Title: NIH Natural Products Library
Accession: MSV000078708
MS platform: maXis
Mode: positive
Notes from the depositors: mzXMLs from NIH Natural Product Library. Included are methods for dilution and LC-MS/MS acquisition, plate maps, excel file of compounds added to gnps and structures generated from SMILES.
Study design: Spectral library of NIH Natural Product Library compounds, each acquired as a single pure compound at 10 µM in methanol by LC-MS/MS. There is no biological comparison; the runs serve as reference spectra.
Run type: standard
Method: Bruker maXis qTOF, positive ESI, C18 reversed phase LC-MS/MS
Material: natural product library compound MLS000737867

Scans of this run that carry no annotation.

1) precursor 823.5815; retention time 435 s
823.5793 ... 100
495.7840 ... 24
158.9745 ... 22
242.8550 ... 20
226.9507 ... 18
281.0968 ... 17
459.1421 ... 16
334.8157 ... 15
586.7901 ... 15
617.0375 ... 15
284.8533 ... 14
400.7833 ... 14
498.8910 ... 14
758.0818 ... 14
391.2107 ... 14
621.7035 ... 14
821.0807 ... 14
329.2344 ... 13
421.8439 ... 13
723.0576 ... 13
473.3321 ... 13
216.9221 ... 13
422.9156 ... 13
605.0187 ... 13
796.1230 ... 13
220.8975 ... 11
667.0659 ... 11
749.7535 ... 11
584.3724 ... 11
397.2846 ... 11
538.3762 ... 11
821.5770 ... 11
821.9022 ... 11
765.5197 ... 9
311.9242 ... 9
489.8326 ... 9

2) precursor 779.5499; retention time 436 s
779.5438 ... 100
371.1508 ... 19
683.5350 ... 19
449.8510 ... 18
156.9661 ... 17
378.8359 ... 17
442.8541 ... 17
729.9366 ... 17
162.0157 ... 17
352.8021 ... 17
428.0113 ... 17
158.9648 ... 16
693.4417 ... 15
768.2829 ... 15
348.7985 ... 15
352.3312 ... 14
505.3456 ... 14
485.4344 ... 14
437.7340 ... 13
325.2962 ... 13
442.0837 ... 13
777.5707 ... 13
551.4138 ... 13
135.0045 ... 12
552.4097 ... 12
553.2848 ... 12
303.9237 ... 10
560.9232 ... 10
777.2181 ... 10
579.9510 ... 9
436.8641 ... 9
553.3550 ... 9
692.8181 ... 7
719.8411 ... 7
778.0229 ... 6
552.8916 ... 5

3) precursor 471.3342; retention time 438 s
471.3283 ... 100
375.6817 ... 36
468.3154 ... 35
129.9879 ... 30
184.8896 ... 27
184.9329 ... 26
229.1381 ... 26
323.1641 ... 25
140.9542 ... 25
367.3763 ... 23
404.7829 ... 23
469.3799 ... 22
234.0448 ... 20
289.1532 ... 20
391.3694 ... 20
172.1171 ... 19
364.1180 ... 17
375.7820 ... 15
330.3270 ... 14

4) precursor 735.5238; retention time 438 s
735.5201 ... 100
181.0559 ... 20
184.9139 ... 19
171.1054 ... 19
204.1738 ... 19
226.9500 ... 19
274.1371 ... 19
399.2321 ... 19
226.7552 ... 19
509.7401 ... 19
700.7095 ... 19
156.1519 ... 18
490.8258 ... 18
665.4086 ... 17
395.2217 ... 17
498.8126 ... 17
185.8961 ... 16
206.9045 ... 16
299.0891 ... 16
318.2242 ... 16
375.0031 ... 16
253.0692 ... 15
721.2574 ... 14
135.0415 ... 13
505.3549 ... 13
589.4901 ... 12
346.7913 ... 12
586.0883 ... 12
722.1877 ... 12
733.4742 ... 12
188.0231 ... 12
579.0507 ... 11
665.4548 ... 9
182.1180 ... 8
204.1937 ... 8

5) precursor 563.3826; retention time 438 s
563.3763 ... 100
561.3956 ... 54
463.2939 ... 49
351.3161 ... 42
480.2436 ... 42
560.3722 ... 42
560.4900 ... 41
302.2192 ... 39
227.0973 ... 38
531.3447 ... 38
267.2736 ... 36
339.2196 ... 36
304.1426 ... 35
226.8211 ... 34
325.3575 ... 34
526.3511 ... 34
333.3035 ... 33
158.9649 ... 32
261.0949 ... 31
369.1982 ... 31
417.3402 ... 31
184.9031 ... 29
310.8434 ... 29
561.0131 ... 29
561.3432 ... 27
357.1297 ... 25
484.8166 ... 25
344.8476 ... 22
530.3312 ... 22
205.1105 ... 21
398.1750 ... 20
561.1121 ... 17
516.0008 ... 16
310.3033 ... 15
517.3987 ... 14
547.4813 ... 13

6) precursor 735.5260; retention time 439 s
735.5327 ... 100
158.9623 ... 40
670.4541 ... 35
245.8454 ... 34
319.2010 ... 33
571.8124 ... 32
622.8518 ... 30
561.3333 ... 29
244.8353 ... 27
429.7672 ... 26
439.3219 ... 26
733.4942 ... 26
259.8483 ... 26
284.8036 ... 25
304.3055 ... 25
238.9048 ... 24
409.8357 ... 24
415.8206 ... 24
733.4521 ... 24
733.5599 ... 24
210.1146 ... 23
371.1590 ... 22
563.8163 ... 22
373.1166 ... 21
450.8351 ... 21
405.7602 ... 20
175.1276 ... 19
224.0656 ... 19
444.3170 ... 18
462.8096 ... 17
578.5809 ... 16
595.0745 ... 16
616.7720 ... 16
310.3065 ... 15
487.7260 ... 14
553.8092 ... 14

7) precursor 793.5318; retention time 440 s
793.5367 ... 100
485.8598 ... 68
269.9612 ... 63
320.8459 ... 57
752.5153 ... 57
366.2324 ... 55
701.5258 ... 55
374.9642 ... 54
454.1882 ... 54
537.3850 ... 53
394.8100 ... 51
256.1018 ... 50
790.5582 ... 50
790.9500 ... 50
549.6951 ... 49
711.4075 ... 49
442.7535 ... 47
744.5272 ... 47
750.0114 ... 46
430.1840 ... 45
598.5168 ... 45
661.3891 ... 43
706.8336 ... 43
712.3846 ... 43
216.0266 ... 42
386.8698 ... 41
709.4090 ... 41
710.6539 ... 37
161.8966 ... 36
538.4052 ... 36
594.1669 ... 36
534.9977 ... 34
791.4258 ... 34
281.1442 ... 33
486.9176 ... 30
658.6893 ... 30

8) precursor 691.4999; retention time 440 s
691.4990 ... 100
685.2483 ... 13
407.3255 ... 12
239.0803 ... 11
244.9382 ... 11
431.7708 ... 11
371.1625 ... 11
197.9818 ... 10
200.8599 ... 10
265.9800 ... 10
301.0888 ... 10
226.9529 ... 10
467.3896 ... 10
605.4366 ... 10
282.9527 ... 9
503.7855 ... 9
216.9227 ... 9
222.8221 ... 9
366.3392 ... 9
629.4310 ... 9
635.4573 ... 9
276.7664 ... 9
280.1841 ... 9
385.2432 ... 9
353.2735 ... 9
517.2310 ... 9
516.0277 ... 8
346.7832 ... 8
655.7252 ... 8
689.3234 ... 8
377.7638 ... 7
378.9949 ... 7
488.8126 ... 7
662.7977 ... 7
488.3375 ... 7
553.3786 ... 7

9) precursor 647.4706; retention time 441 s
647.4659 ... 100
441.2919 ... 26
122.9223 ... 19
209.1176 ... 18
325.1025 ... 18
122.1006 ... 16
235.0475 ... 16
309.2173 ... 16
393.3444 ... 15
400.2945 ... 15
624.3332 ... 15
279.0957 ... 14
505.8246 ... 14
184.8814 ... 14
218.1880 ... 14
439.4932 ... 14
645.5334 ... 14
165.0879 ... 13
177.1139 ... 13
559.2842 ... 13
226.9172 ... 12
488.9446 ... 12
583.3593 ... 12
603.3913 ... 12
606.3919 ... 12
645.4200 ... 12
337.3489 ... 12
316.2318 ... 12
336.8373 ... 12
338.1097 ... 12
348.1819 ... 12
541.4068 ... 12
502.5577 ... 11
392.2951 ... 11
562.3950 ... 11
347.1613 ... 11

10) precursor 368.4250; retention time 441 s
368.4262 ... 100
324.3181 ... 26
198.1275 ... 23
116.0696 ... 21
172.1196 ... 18
253.1040 ... 17
169.9228 ... 16
259.8613 ... 13
166.8315 ... 13
320.1477 ... 13
286.7720 ... 12
366.6936 ... 12
275.1364 ... 11
170.0656 ... 11
235.8538 ... 7

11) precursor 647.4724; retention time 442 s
647.4677 ... 100
184.8833 ... 14
645.4969 ... 14
561.3911 ... 13
128.9633 ... 12
292.1243 ... 12
132.0990 ... 10
263.1205 ... 10
562.3550 ... 10
579.0242 ... 9
635.0334 ... 8
251.0868 ... 8
474.2110 ... 8
441.2581 ... 8
603.4524 ... 8
158.9559 ... 7
606.1542 ... 7
644.5783 ... 7
271.8833 ... 7
398.8526 ... 7
567.3738 ... 7
135.0040 ... 7
227.1349 ... 7
329.1546 ... 7
306.8721 ... 7
635.1888 ... 7
577.7223 ... 6
125.0160 ... 6
399.1906 ... 6
645.3972 ... 5
266.0211 ... 5
396.8043 ... 5
414.7930 ... 5
640.5120 ... 4
558.5526 ... 4
511.3163 ... 4

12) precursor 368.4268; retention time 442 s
368.4255 ... 100
249.0222 ... 43
304.3773 ... 41
184.8942 ... 36
223.1244 ... 36
182.1548 ... 34
162.1418 ... 31
319.1892 ... 27
351.2026 ... 22
325.3489 ... 21
268.9703 ... 11

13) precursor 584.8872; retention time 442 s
262.1819 ... 100
421.2631 ... 96
125.1340 ... 94
447.3917 ... 80
583.2965 ... 76
302.1383 ... 74
357.1394 ... 74
184.8887 ... 70
158.9695 ... 69
217.1037 ... 69
247.9054 ... 69
226.9490 ... 65
174.9347 ... 63
313.2645 ... 63
447.1391 ... 63
502.3907 ... 61
107.9709 ... 59
248.0621 ... 57
501.3785 ... 56
582.3738 ... 56
582.6169 ... 56
506.5793 ... 46
579.3403 ... 46
583.3342 ... 46
538.2971 ... 41
567.4496 ... 26
249.1541 ... 24
306.9767 ... 24
283.2831 ... 17
370.3945 ... 17
582.2950 ... 15

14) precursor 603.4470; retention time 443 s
603.4439 ... 100
137.1234 ... 13
491.2817 ... 13
545.0872 ... 13
162.9053 ... 12
138.9075 ... 12
184.9055 ... 12
485.1514 ... 12
200.1458 ... 11
292.1518 ... 11
337.1241 ... 11
184.8847 ... 11
600.8876 ... 11
114.9631 ... 10
436.8246 ... 10
601.4586 ... 10
145.0614 ... 10
320.8658 ... 10
263.8633 ... 10
265.9591 ... 10
455.4382 ... 10
490.2456 ... 10
133.0820 ... 9
557.4753 ... 9
406.7532 ... 9
516.2646 ... 9
158.9540 ... 9
392.1747 ... 9
322.2399 ... 9
517.3693 ... 9
538.3886 ... 9
366.2268 ... 8
567.4869 ... 8
99.0767 ... 8
264.1964 ... 8
500.3712 ... 8

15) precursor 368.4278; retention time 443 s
368.4256 ... 100
324.9466 ... 16
268.2556 ... 15
327.0812 ... 13
229.0795 ... 12
282.2686 ... 12
333.2762 ... 11
147.1157 ... 11
346.6999 ... 11
219.1345 ... 10
220.9917 ... 10
331.1251 ... 9
225.0816 ... 9
173.0495 ... 5

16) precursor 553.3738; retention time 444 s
551.3970 ... 100
251.0140 ... 43
522.3149 ... 43
396.2925 ... 42
192.0718 ... 40
373.1571 ... 39
521.3374 ... 39
299.3698 ... 38
550.6742 ... 38
313.1972 ... 37
325.0147 ... 36
117.9593 ... 34
191.0168 ... 34
371.1644 ... 33
132.0805 ... 32
550.6310 ... 31
133.0636 ... 30
410.0554 ... 30
297.6882 ... 30
447.4037 ... 28
485.3136 ... 28
505.3878 ... 28
441.3120 ... 27
490.3161 ... 27
551.6214 ... 27
378.1990 ... 26
393.0226 ... 26
551.3547 ... 26
282.9579 ... 25
283.2593 ... 25
547.2501 ... 25
489.2193 ... 25
314.1842 ... 24
377.1934 ... 24
300.9767 ... 23
369.2145 ... 21

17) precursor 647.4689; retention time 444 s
647.4606 ... 100
189.1591 ... 33
473.9200 ... 32
354.1588 ... 28
538.3749 ... 28
185.8831 ... 27
504.1671 ... 26
347.1744 ... 25
645.4694 ... 25
337.9579 ... 24
117.0704 ... 22
444.9528 ... 22
577.2863 ... 22
152.0767 ... 22
261.1738 ... 21
262.8910 ... 21
455.3490 ... 21
559.2766 ... 21
347.2189 ... 21
490.3425 ... 21
603.4028 ... 21
184.8799 ... 20
217.1650 ... 20
239.0852 ... 20
529.9891 ... 20
537.3824 ... 19
459.4438 ... 18
493.1760 ... 18
324.7780 ... 18
456.3561 ... 18
371.1490 ... 17
442.2867 ... 17
309.1282 ... 17
529.3616 ... 17
463.2827 ... 16
539.4006 ... 15

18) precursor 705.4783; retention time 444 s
705.4678 ... 100
226.9427 ... 33
173.0705 ... 32
182.8859 ... 29
531.1902 ... 29
636.1967 ... 26
488.7088 ... 25
593.4026 ... 25
439.8915 ... 23
477.0709 ... 22
365.1307 ... 22
537.4207 ... 21
616.4330 ... 21
128.9496 ... 21
501.8058 ... 20
703.5112 ... 20
372.1889 ... 20
479.1642 ... 20
661.4423 ... 20
291.1043 ... 19
324.0861 ... 19
370.4094 ... 19
395.3105 ... 19
184.8927 ... 19
494.7419 ... 19
481.9478 ... 18
517.7399 ... 17
158.9666 ... 16
193.0052 ... 16
675.9143 ... 16
258.1015 ... 16
701.4908 ... 16
537.4036 ... 15
467.8908 ... 15
471.3715 ... 14
448.7646 ... 13

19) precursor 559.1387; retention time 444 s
389.3028 ... 100
96.8585 ... 87
226.9457 ... 79
556.6579 ... 70
440.3801 ... 65
556.8787 ... 65
234.9486 ... 62
319.0502 ... 60
325.1583 ... 59
364.1502 ... 59
123.1138 ... 54
534.0335 ... 54
557.4236 ... 54
556.8235 ... 52
184.8831 ... 51
535.8149 ... 51
238.2181 ... 40
557.5082 ... 40
288.6881 ... 38
331.8716 ... 38
559.1448 ... 38

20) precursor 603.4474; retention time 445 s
603.4456 ... 100
537.3998 ... 31
543.3423 ... 27
227.0332 ... 21
246.1476 ... 20
329.1874 ... 20
346.7933 ... 17
473.8518 ... 16
538.4546 ... 15
519.3908 ... 15
374.1582 ... 14
197.9818 ... 14
239.0888 ... 14
247.1510 ... 13
369.1931 ... 13
409.1741 ... 13
497.4028 ... 13
274.1432 ... 13
289.0473 ... 13
600.4548 ... 13
227.1592 ... 12
517.3834 ... 12
228.1363 ... 12
519.2820 ... 12
601.4160 ... 12
241.9161 ... 12
542.0908 ... 12
598.9390 ... 11
283.1192 ... 11
518.3707 ... 11
564.8503 ... 11
601.4685 ... 11
219.1232 ... 10
292.1450 ... 10
240.9265 ... 10
601.5716 ... 10

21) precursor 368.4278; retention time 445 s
368.4259 ... 100
161.9494 ... 17
218.8699 ... 16
324.3221 ... 16
142.9432 ... 15
185.8970 ... 14
184.8889 ... 14
353.3771 ... 14
226.8383 ... 14
243.2801 ... 14
279.8202 ... 13
170.1767 ... 11
213.0089 ... 11
360.0418 ... 11
365.7098 ... 10
261.9340 ... 10
283.8933 ... 4
283.8397 ... 2

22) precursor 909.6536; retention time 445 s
909.6426 ... 100
362.9290 ... 18
296.9099 ... 18
427.1500 ... 17
553.2526 ... 16
570.7976 ... 16
263.1305 ... 16
413.1371 ... 15
419.8553 ... 15
435.1674 ... 14
464.7543 ... 14
513.7094 ... 14
896.6789 ... 14
397.2607 ... 13
437.8786 ... 13
226.9622 ... 13
765.0020 ... 13
271.0703 ... 12
521.2977 ... 12
690.6387 ... 12
880.1105 ... 12
226.9455 ... 12
228.9656 ... 12
466.3389 ... 12
568.7216 ... 12
840.3718 ... 12
524.3229 ... 11
591.0113 ... 11
604.8276 ... 11
329.2415 ... 11
397.1893 ... 11
428.2490 ... 11
835.0549 ... 11
541.3171 ... 10
442.8738 ... 10
619.4969 ... 10

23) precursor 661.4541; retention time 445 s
661.4560 ... 100
465.4583 ... 16
359.2190 ... 16
117.0879 ... 15
129.8782 ... 14
514.2192 ... 14
383.1627 ... 14
184.8862 ... 13
443.7245 ... 13
574.8084 ... 13
352.3116 ... 13
439.1956 ... 13
331.1004 ... 12
628.1614 ... 12
301.2260 ... 11
346.7933 ... 11
604.3236 ... 11
121.0622 ... 11
320.8915 ... 11
371.1575 ... 11
388.8404 ... 11
279.1148 ... 10
468.3138 ... 10
579.3553 ... 10
179.9723 ... 10
388.3068 ... 10
634.4724 ... 9
333.2842 ... 9
580.7454 ... 8
382.7771 ... 8
545.3440 ... 8
252.8689 ... 8
603.9518 ... 8
622.3387 ... 7
298.9126 ... 7
659.4336 ... 7

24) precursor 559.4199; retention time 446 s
559.4126 ... 100
301.2131 ... 62
302.1905 ... 14
517.3208 ... 13
188.9898 ... 13
217.2739 ... 13
284.1449 ... 13
359.1359 ... 12
279.1547 ... 12
521.2930 ... 12
328.9166 ... 12
99.9286 ... 11
302.2220 ... 11
473.3406 ... 11
184.8835 ... 11
129.9848 ... 10
302.1559 ... 9
470.9102 ... 9
426.3194 ... 8
216.9220 ... 8
300.3216 ... 8
526.3218 ... 8
283.2967 ... 7
474.2634 ... 7
474.3544 ... 7
177.9487 ... 6
233.8217 ... 6
557.4200 ... 5
303.7251 ... 5

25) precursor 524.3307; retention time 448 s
262.2155 ... 100
338.2516 ... 91
250.1282 ... 58
272.2014 ... 57
176.1058 ... 37
273.2179 ... 37
177.0500 ... 30
189.1043 ... 27
403.2763 ... 27
134.0670 ... 26
287.6890 ... 26
477.3203 ... 26
118.0630 ... 26
136.0817 ... 26
159.0932 ... 26
247.1700 ... 25
376.2663 ... 25
204.1392 ... 24
173.0763 ... 24
245.2525 ... 24
273.1949 ... 24
194.0137 ... 23
137.9782 ... 23
404.2776 ... 22
129.9872 ... 22
130.0650 ... 22
147.0583 ... 22
175.1129 ... 22
216.1397 ... 22
274.2255 ... 22
135.0829 ... 21
395.2722 ... 21
145.0786 ... 21
148.0738 ... 21
188.1060 ... 21
235.1172 ... 21

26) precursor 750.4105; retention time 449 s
709.1127 ... 100
711.1085 ... 45
710.1179 ... 38
712.1102 ... 19
693.0796 ... 18
695.0876 ... 14
694.0931 ... 10
713.1039 ... 6
695.0793 ... 5
653.0660 ... 5
441.1165 ... 5
314.9394 ... 4
488.0079 ... 4
697.1075 ... 3
331.0157 ... 3
631.1923 ... 3
656.0779 ... 3
316.9297 ... 3
334.9299 ... 3
654.0731 ... 3
696.1047 ... 3
707.8138 ... 3
571.0174 ... 3
713.1982 ... 3
576.1235 ... 3
385.0692 ... 3
707.6126 ... 2
209.0668 ... 2
375.0991 ... 2
599.0356 ... 2
682.5886 ... 2
336.2309 ... 2
376.2716 ... 2
449.9627 ... 2
492.8981 ... 2
521.0451 ... 2

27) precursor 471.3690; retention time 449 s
172.0484 ... 100
468.8994 ... 64
235.0862 ... 54
173.0573 ... 52
184.8134 ... 52
469.1536 ... 51
133.0275 ... 49
203.0399 ... 49
261.2173 ... 49
457.7374 ... 49
215.0068 ... 48
134.9462 ... 46
171.9967 ... 44
186.8128 ... 43
306.0111 ... 42
136.9671 ... 37
418.1044 ... 36
414.9204 ... 30
469.1191 ... 28
291.7729 ... 27
468.3049 ... 26
421.0555 ... 23
237.8248 ... 19
386.3862 ... 19
465.8149 ... 14

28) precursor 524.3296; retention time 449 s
338.1169 ... 100
272.0954 ... 89
263.1215 ... 67
119.0761 ... 66
121.0209 ... 64
130.0129 ... 62
522.3986 ... 60
119.9986 ... 57
184.9706 ... 56
118.0274 ... 55
248.1097 ... 55
395.1226 ... 55
522.0961 ... 53
133.0068 ... 51
250.0334 ... 51
259.1117 ... 51
363.1218 ... 51
376.1278 ... 51
135.0710 ... 48
188.0388 ... 46
330.0565 ... 46
250.7842 ... 45
264.9937 ... 44
118.0101 ... 43
169.0267 ... 43
291.0493 ... 42
515.3298 ... 42
253.0551 ... 41
387.0436 ... 41
169.9930 ... 40
348.0902 ... 40
375.1338 ... 40
307.7407 ... 38
340.1171 ... 38
147.0267 ... 37
251.0361 ... 37

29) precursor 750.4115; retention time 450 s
709.1130 ... 100
711.1106 ... 56
710.1165 ... 49
693.0850 ... 32
712.1058 ... 22
695.0856 ... 13
696.0818 ... 8
694.0908 ... 8
387.0610 ... 7
331.0191 ... 7
653.0732 ... 7
631.1808 ... 6
486.9908 ... 5
713.1194 ... 4
448.9770 ... 4
471.9792 ... 4
332.9438 ... 4
446.9821 ... 4
505.0052 ... 3
654.0865 ... 3
655.0686 ... 3
488.9848 ... 3
576.1662 ... 3
255.0214 ... 3
441.1258 ... 3
656.0773 ... 3
334.9328 ... 3
639.0530 ... 3
697.0797 ... 3
463.0935 ... 3
521.0226 ... 2
432.9377 ... 2
670.2246 ... 2
316.9237 ... 2
637.0450 ... 2
265.1077 ... 2

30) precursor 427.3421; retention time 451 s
409.4904 ... 100
173.0159 ... 80
348.8664 ... 80
382.6868 ... 69
116.9360 ... 66
133.0457 ... 60
357.0160 ... 57
425.2838 ... 56
311.1772 ... 54
179.0698 ... 53
158.9018 ... 50
246.8386 ... 50
408.3878 ... 50
413.7820 ... 50
347.9786 ... 46
95.0815 ... 44
384.0661 ... 37
385.0417 ... 33
190.2225 ... 17
125.0133 ... 16
